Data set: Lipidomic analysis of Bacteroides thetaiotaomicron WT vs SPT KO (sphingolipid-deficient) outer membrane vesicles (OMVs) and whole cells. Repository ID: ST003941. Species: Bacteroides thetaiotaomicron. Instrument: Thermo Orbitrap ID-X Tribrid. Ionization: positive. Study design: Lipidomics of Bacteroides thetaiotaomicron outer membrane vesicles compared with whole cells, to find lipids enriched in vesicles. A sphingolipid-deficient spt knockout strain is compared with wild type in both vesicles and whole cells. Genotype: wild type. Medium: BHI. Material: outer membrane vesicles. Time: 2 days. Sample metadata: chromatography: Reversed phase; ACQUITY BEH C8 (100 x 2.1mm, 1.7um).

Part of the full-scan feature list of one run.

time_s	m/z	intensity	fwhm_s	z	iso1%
651	772.274	1.4e5	3	1	72
652	820.795	5.3e4	4	-	-
652	764.677	2.1e5	4	1	51
652	356.352	2.1e5	46	-	-
653	769.632	2.4e5	4	1	57
653	896.738	6.5e4	4	-	-
653	819.792	8.8e4	5	-	-
654	752.677	1.7e5	4	1	65
654	1087.324	5.6e4	2	1	89
654	757.632	2.1e5	5	1	55
655	996.309	7.0e4	2	-	-
655	595.543	5.2e4	6	-	-
655	997.311	7.7e4	2	1	87
656	740.677	1.4e5	6	-	-
656	1220.345	9.1e4	2	-	-
656	546.400	7.5e4	47	-	-
656	658.650	5.4e4	2	-	-
656	1221.346	1.3e5	2	1	93
656	552.572	9.6e4	6	1	39
657	557.527	3.1e5	5	1	38
657	535.545	1.7e5	5	1	41
657	745.632	1.4e5	7	1	60
657	741.680	7.0e4	7	-	-
658	730.705	5.1e4	3	-	-
658	774.731	6.2e4	4	1	42
660	578.587	2.9e5	4	1	40
660	795.648	1.7e5	4	1	57
660	790.692	1.4e5	4	1	53
661	561.561	2.0e5	3	1	42
661	331.340	1.2e5	44	-	-
662	783.648	3.7e5	4	1	52
662	778.692	3.0e5	4	1	51
664	434.869	6.3e4	105	-	-
665	609.558	1.0e5	5	1	39
666	759.648	2.7e5	5	1	52
666	754.692	2.3e5	5	1	55
666	502.374	1.1e5	45	-	-
666	604.603	8.3e4	5	1	50
666	762.772	5.6e4	5	-	-
666	566.587	9.3e4	5	1	42
